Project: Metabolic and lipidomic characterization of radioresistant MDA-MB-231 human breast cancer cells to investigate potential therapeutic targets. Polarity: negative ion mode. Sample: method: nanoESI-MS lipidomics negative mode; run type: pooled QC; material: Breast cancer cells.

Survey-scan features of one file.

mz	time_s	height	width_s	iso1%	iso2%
609.1	25	7.8e3	11	-	-
535.0	25	1.2e4	7	-	-
788.6	25	1.2e4	4	-	-
536.2	25	9.8e3	4	-	-
563.0	25	2.3e4	18	-	-
610.0	25	8.5e3	7	-	-
616.1	25	7.6e3	3	-	-
611.4	25	8.2e3	4	-	-
562.0	25	1.1e4	3	-	-
563.3	26	1.9e4	2	-	-
562.4	26	1.5e4	6	-	-
536.8	26	1.6e4	3	-	-
561.1	26	1.0e4	8	-	-
585.5	26	8.6e3	1	-	-
760.4	26	1.2e4	8	-	-
786.0	27	1.4e4	8	-	-
585.1	27	1.6e4	3	53	-
565.3	27	1.3e4	2	-	-
564.6	27	1.0e4	1	-	-
587.0	27	1.0e4	6	-	-
558.9	27	9.3e3	7	-	-
885.7	27	9.2e3	1	80	-
537.1	27	1.7e4	5	-	-
564.4	27	1.4e4	4	-	-
561.0	28	9.6e3	6	-	-
535.9	28	7.8e3	5	-	-
761.2	28	7.8e3	15	35	-
565.0	28	1.5e4	9	-	-
788.6	28	1.2e4	2	-	-
535.8	28	8.9e3	9	-	-
747.6	29	9.2e3	6	-	-
566.0	29	9.1e3	9	-	-
586.2	29	8.8e3	11	-	-
539.1	29	8.0e3	8	-	-
610.1	29	8.0e3	8	-	-
788.3	29	1.3e4	7	-	-
607.2	29	7.8e3	3	-	-
594.1	29	1.4e4	6	-	-
561.8	29	9.7e3	5	-	-
759.8	29	8.0e3	6	-	-
787.5	29	1.1e4	21	-	-
566.2	29	1.0e4	2	-	-
578.1	29	7.7e3	7	-	-
562.4	30	1.2e4	2	-	-
536.2	30	9.5e3	6	-	-
585.0	30	1.5e4	3	-	-
536.6	30	1.4e4	2	-	-
561.3	30	9.1e3	3	-	-
535.1	30	1.3e4	9	-	-
609.1	30	8.1e3	8	-	-
564.3	31	1.2e4	3	-	-
563.8	31	1.2e4	1	-	-
885.6	31	1.1e4	6	-	-
537.2	31	1.5e4	1	-	-
807.9	31	8.1e3	3	-	-
562.7	32	1.8e4	2	-	-
611.2	32	7.8e3	9	-	-
583.1	32	7.6e3	2	-	-
563.1	32	2.3e4	9	-	-
584.7	32	1.7e4	3	-	-
594.4	32	8.9e3	1	-	-
585.2	32	1.5e4	1	-	-
562.1	32	1.0e4	7	-	-
536.0	32	9.5e3	8	-	-
610.6	32	8.6e3	20	-	-
564.1	32	1.4e4	6	-	-
534.6	32	8.6e3	1	-	-
560.9	32	9.8e3	4	-	-
585.9	32	9.1e3	8	-	-
584.2	33	1.1e4	5	-	-
885.7	33	9.8e3	2	-	-
563.7	33	1.3e4	4	-	-
788.4	33	1.2e4	8	-	-
594.1	33	1.2e4	3	-	-
807.7	33	7.8e3	15	-	-
785.5	33	1.2e4	2	-	-
535.2	33	1.3e4	7	-	-
562.1	33	1.1e4	6	-	-
585.0	33	1.5e4	6	-	-
786.1	33	1.5e4	4	-	-
537.2	34	1.5e4	1	-	-
536.7	34	1.4e4	5	-	-
561.0	34	8.4e3	12	-	-
788.0	34	1.1e4	7	-	-
558.8	34	9.3e3	5	-	-
536.2	34	1.1e4	9	-	-
587.2	34	8.5e3	2	-	-
578.1	34	7.9e3	7	44	-
559.2	34	7.6e3	5	-	-
594.2	34	1.2e4	2	-	-
565.0	34	1.6e4	6	-	-
786.9	34	9.8e3	10	-	-
747.6	35	9.5e3	7	-	-
585.2	35	1.5e4	3	-	-
564.3	35	1.5e4	11	-	-
564.0	35	1.4e4	4	-	-
561.6	35	8.7e3	15	-	-
586.4	35	1.1e4	17	-	-
785.7	35	1.3e4	6	-	-
885.6	35	1.2e4	2	-	-
566.3	35	8.2e3	1	-	-
760.2	36	9.6e3	9	-	-
761.2	36	8.5e3	14	-	-
563.0	36	2.1e4	6	-	-
586.9	36	1.1e4	8	-	-
760.2	36	9.5e3	8	-	-
584.3	36	1.3e4	7	-	-
564.5	36	1.2e4	3	-	-
610.0	36	8.8e3	5	-	-
582.7	36	8.2e3	17	-	-
608.3	36	8.1e3	13	-	-
610.7	36	7.7e3	14	-	-
609.0	36	7.6e3	9	-	-
561.3	36	8.7e3	2	-	-
558.8	37	8.4e3	4	-	-
537.0	37	1.8e4	10	-	-
564.7	37	1.2e4	2	-	-
609.1	38	8.4e3	5	-	-
786.4	38	1.4e4	23	-	-
585.8	38	8.2e3	2	-	-
565.0	38	1.4e4	5	-	-
584.6	38	1.4e4	2	-	-
537.0	38	1.6e4	3	-	-
585.2	38	1.5e4	2	-	-
535.1	39	1.3e4	4	-	-
788.4	39	1.2e4	8	-	-
609.3	39	8.0e3	5	-	-
562.4	39	1.4e4	9	-	-
787.4	39	9.7e3	10	-	-
593.8	39	8.9e3	2	-	-
596.2	39	7.7e3	6	-	-
594.3	39	1.1e4	2	51	-
787.6	39	9.9e3	9	-	-
566.1	39	1.0e4	15	-	-
586.2	39	8.8e3	4	-	-
586.9	39	1.1e4	2	-	-
594.2	39	1.2e4	8	-	-
787.0	40	9.3e3	2	-	-
561.9	40	8.6e3	1	-	-
561.1	40	9.3e3	14	-	-
562.1	40	1.1e4	12	-	-
587.4	40	9.0e3	2	-	-
584.9	40	1.7e4	8	49	-
788.4	40	1.2e4	11	-	-
535.1	40	1.1e4	5	-	-
563.8	40	1.4e4	4	-	-
565.8	40	8.4e3	5	-	-
885.6	40	1.2e4	4	-	-
566.3	40	8.8e3	2	-	-
584.6	40	1.5e4	1	-	-
610.8	41	8.3e3	9	-	-
747.6	41	8.0e3	4	-	-
786.1	41	1.7e4	15	-	-
565.2	41	1.3e4	1	-	-
586.2	41	8.4e3	3	-	-
596.2	41	8.3e3	5	-	-
610.3	41	8.6e3	22	-	-
787.8	41	1.1e4	11	-	-
586.9	41	1.1e4	10	-	-
885.6	41	1.2e4	9	56	-
563.1	42	2.1e4	8	-	-
565.1	42	1.5e4	6	-	-
535.0	42	1.2e4	5	-	-
537.3	42	1.4e4	2	-	-
596.2	42	8.0e3	5	-	-
760.6	42	7.6e3	1	-	-
558.9	42	8.7e3	6	-	-
537.0	42	1.6e4	8	-	-
787.0	42	8.3e3	2	-	-
760.1	42	9.7e3	9	-	-
564.5	43	1.2e4	2	-	-
785.3	43	8.5e3	4	-	-
807.8	43	8.2e3	15	72	-
536.1	43	8.4e3	7	-	-
561.2	43	7.8e3	1	-	-
788.0	43	1.2e4	6	-	-
584.1	43	1.1e4	6	-	-
586.9	43	9.8e3	7	-	-
535.3	43	9.6e3	2	-	-
535.1	44	1.2e4	10	-	-
789.4	44	7.7e3	8	-	-
566.1	44	1.0e4	7	-	-
608.6	44	8.0e3	10	-	-
565.0	44	1.6e4	13	-	-
585.8	44	9.1e3	7	-	-
564.4	44	1.4e4	2	-	-
563.8	44	1.0e4	4	-	-
585.2	45	1.4e4	2	-	-
582.8	45	8.0e3	16	-	-
584.2	45	1.2e4	5	-	-
558.9	45	7.6e3	7	-	-
562.6	45	1.5e4	1	-	-
760.2	45	1.1e4	17	-	-
536.2	45	9.9e3	8	-	-
559.2	46	1.0e4	4	-	-
535.9	46	8.3e3	3	-	-
608.8	46	7.8e3	4	-	-
537.2	46	1.5e4	2	40	-
564.8	46	1.2e4	3	-	-
560.9	46	9.3e3	16	-	-
562.8	46	1.8e4	1	-	-
585.0	46	1.6e4	9	-	-
587.3	46	7.7e3	1	-	-
747.6	47	8.9e3	6	50	-
885.6	47	1.2e4	4	-	-
785.9	47	1.5e4	8	-	-
585.3	48	1.4e4	3	-	-
563.1	48	2.2e4	8	-	-
787.5	49	9.7e3	22	-	-
747.6	49	7.6e3	7	-	-
584.5	49	1.4e4	6	-	-
537.2	49	1.4e4	1	-	-
788.8	49	1.2e4	2	-	-
562.1	49	9.8e3	9	-	-
586.7	49	9.6e3	4	-	-
566.1	49	9.4e3	8	-	-
564.6	49	1.0e4	1	-	-
886.6	49	7.8e3	10	88	-
586.9	49	9.7e3	11	-	-
565.7	49	7.9e3	1	-	-
563.8	49	1.2e4	2	-	-
562.4	50	1.1e4	1	-	-
788.4	50	1.3e4	8	-	-
537.0	50	1.7e4	4	-	-
785.2	50	7.7e3	3	-	-
760.4	50	1.0e4	9	-	-
587.2	50	8.8e3	3	-	-
535.2	50	1.2e4	8	-	-
885.7	50	9.4e3	2	-	-
596.2	50	7.7e3	5	-	-
789.3	50	8.6e3	7	-	-
564.0	51	1.4e4	9	-	-
561.1	51	8.8e3	7	-	-
563.1	51	1.9e4	3	-	-
885.6	51	1.1e4	10	-	-
536.0	51	8.2e3	3	-	-
562.1	51	1.3e4	13	-	-
584.8	51	1.7e4	4	-	-
786.5	51	1.6e4	6	-	-
786.2	51	1.5e4	14	-	-
585.3	51	1.4e4	1	-	-
537.1	51	1.7e4	2	-	-
534.9	51	9.6e3	1	-	-
535.5	51	9.3e3	3	-	-
566.1	51	9.6e3	8	-	-
558.9	51	8.5e3	15	-	-
790.4	52	7.7e3	6	-	-
885.7	53	1.1e4	3	56	-
594.3	53	1.0e4	1	56	-
586.1	53	9.2e3	20	-	-
609.0	53	8.1e3	4	-	-
807.9	53	8.1e3	6	-	-
616.1	53	7.8e3	12	-	-
539.1	53	8.1e3	7	-	-
585.6	54	7.9e3	1	-	-
536.9	54	1.6e4	2	-	-
565.0	54	1.4e4	4	-	-
584.7	54	1.6e4	4	-	-
535.0	54	1.3e4	5	53	-
747.6	54	8.9e3	4	-	-
594.2	54	1.4e4	16	-	-
788.0	54	1.0e4	5	-	-
759.9	54	9.2e3	5	-	-
562.3	55	1.6e4	9	-	-
563.0	55	2.1e4	11	-	-
586.8	55	1.0e4	6	-	-
594.3	55	1.0e4	1	58	-
563.3	55	1.9e4	3	-	-
537.1	55	1.7e4	7	34	-
785.9	55	1.5e4	6	-	-
610.5	55	8.5e3	18	-	-
611.1	55	8.3e3	10	-	-
786.6	56	1.6e4	13	-	-
788.4	56	1.3e4	15	-	-
536.5	56	9.3e3	5	-	-
596.2	56	8.2e3	8	-	-
747.6	56	7.8e3	5	-	-
760.3	57	9.8e3	17	-	-
587.1	57	9.9e3	3	-	-
785.2	57	8.1e3	3	-	-
785.9	57	1.3e4	1	-	-
594.1	57	1.1e4	4	-	-
609.0	57	8.4e3	10	-	-
586.3	58	1.1e4	16	-	-
539.0	58	7.9e3	5	42	20
584.8	58	1.7e4	14	49	-
785.8	58	1.3e4	6	-	-
535.2	58	1.2e4	6	-	-
565.9	58	9.0e3	2	-	-
747.6	58	7.9e3	4	-	-
788.3	58	1.3e4	12	-	-
534.5	58	8.6e3	4	-	-
558.9	58	9.3e3	13	-	-
594.2	59	1.4e4	7	-	-
584.3	59	1.2e4	3	-	-
564.1	59	1.4e4	14	-	-
537.0	59	1.6e4	9	-	-
535.4	59	8.6e3	1	-	-
885.5	59	1.1e4	2	-	-
565.3	59	1.3e4	2	-	-
561.3	59	8.5e3	2	-	-
760.4	59	9.6e3	7	-	-
585.2	60	1.6e4	5	-	-
786.9	60	1.3e4	12	-	-
584.1	60	8.3e3	4	-	-
566.1	60	1.1e4	15	-	-
616.0	60	7.8e3	9	-	-
564.9	60	1.3e4	15	56	-
560.8	60	8.4e3	2	-	-
536.2	60	8.1e3	5	-	-
586.8	60	9.4e3	4	-	-
610.5	61	8.0e3	17	-	-
561.7	61	7.8e3	7	-	-
563.8	61	1.1e4	3	-	-
585.5	61	8.3e3	1	-	-
787.2	61	8.8e3	1	-	-
562.6	61	1.5e4	1	-	-
584.4	62	1.5e4	5	-	-
538.2	62	7.7e3	3	-	-
760.0	62	9.3e3	3	-	-
786.1	62	1.5e4	6	-	-
536.6	62	1.3e4	3	-	-
535.0	62	1.1e4	8	-	-
587.0	62	1.0e4	9	-	-
611.1	62	8.2e3	8	-	-
534.7	62	1.1e4	4	-	-
608.7	63	8.6e3	17	-	-
807.7	63	8.5e3	18	-	-
596.2	63	7.7e3	7	53	-
561.9	63	1.1e4	22	-	-
586.1	63	9.3e3	18	-	-
787.9	63	8.8e3	3	-	-
887.6	63	7.9e3	5	66	-
786.3	63	1.4e4	2	-	-
583.9	64	8.7e3	6	-	-
558.9	64	8.2e3	11	-	-
537.2	64	1.5e4	2	-	-
561.7	64	9.7e3	8	-	-
560.9	64	8.7e3	1	-	-
584.8	65	1.6e4	7	-	-
536.1	65	8.5e3	5	-	-
616.0	65	8.1e3	9	-	-
760.2	65	1.1e4	13	-	-
747.6	65	9.1e3	8	-	-
537.0	65	1.7e4	4	-	-
785.4	65	1.1e4	4	-	-
608.6	65	7.7e3	5	-	-
563.1	66	2.2e4	13	-	-
887.6	66	7.6e3	2	-	-
585.2	66	1.6e4	2	-	-
594.3	66	1.1e4	1	-	-
535.4	66	9.0e3	1	-	-
565.0	66	1.4e4	11	-	-
539.1	66	7.7e3	3	-	-
536.2	66	9.2e3	10	-	-
561.2	66	8.7e3	4	-	-
586.5	66	8.4e3	5	-	-
786.0	66	1.5e4	6	-	-
561.9	66	8.3e3	5	-	-
564.3	66	1.8e4	9	-	-
788.5	66	1.2e4	1	-	-
760.4	67	9.2e3	2	-	-
585.4	67	1.3e4	3	-	-
586.6	67	8.0e3	2	-	-
562.9	67	1.8e4	4	-	-
561.0	67	9.2e3	8	-	-
566.2	67	9.3e3	9	-	-
594.1	67	1.3e4	6	-	-
536.8	67	1.1e4	1	-	-
818.4	67	8.4e3	7	-	-
565.2	67	1.4e4	7	-	-
885.6	67	1.2e4	3	-	-
584.8	67	1.6e4	3	-	-
788.6	67	1.3e4	2	-	-
587.1	67	9.0e3	2	-	-
583.2	67	7.6e3	5	-	-
564.2	68	1.3e4	2	-	-
536.0	68	9.9e3	4	-	-
788.3	68	1.3e4	5	-	-
787.0	68	1.1e4	14	-	-
787.3	68	1.1e4	27	-	-
584.3	68	8.5e3	1	-	-
562.5	68	1.5e4	3	-	-
610.3	68	7.8e3	12	-	-
536.3	68	1.2e4	12	-	-
586.7	68	1.1e4	20	-	-
785.7	69	1.3e4	4	-	-
887.6	69	7.7e3	4	-	-
789.4	69	7.9e3	7	70	-
786.5	69	1.3e4	12	-	-
885.6	69	1.0e4	3	60	-
561.7	69	8.1e3	4	-	-
566.1	70	1.0e4	9	-	-
562.5	70	1.5e4	1	-	-
535.0	70	1.2e4	13	-	-
534.6	70	8.6e3	2	-	-
560.9	70	8.8e3	3	-	-
760.6	70	8.8e3	1	-	-
594.2	70	1.2e4	4	-	-
535.8	70	8.2e3	2	-	-
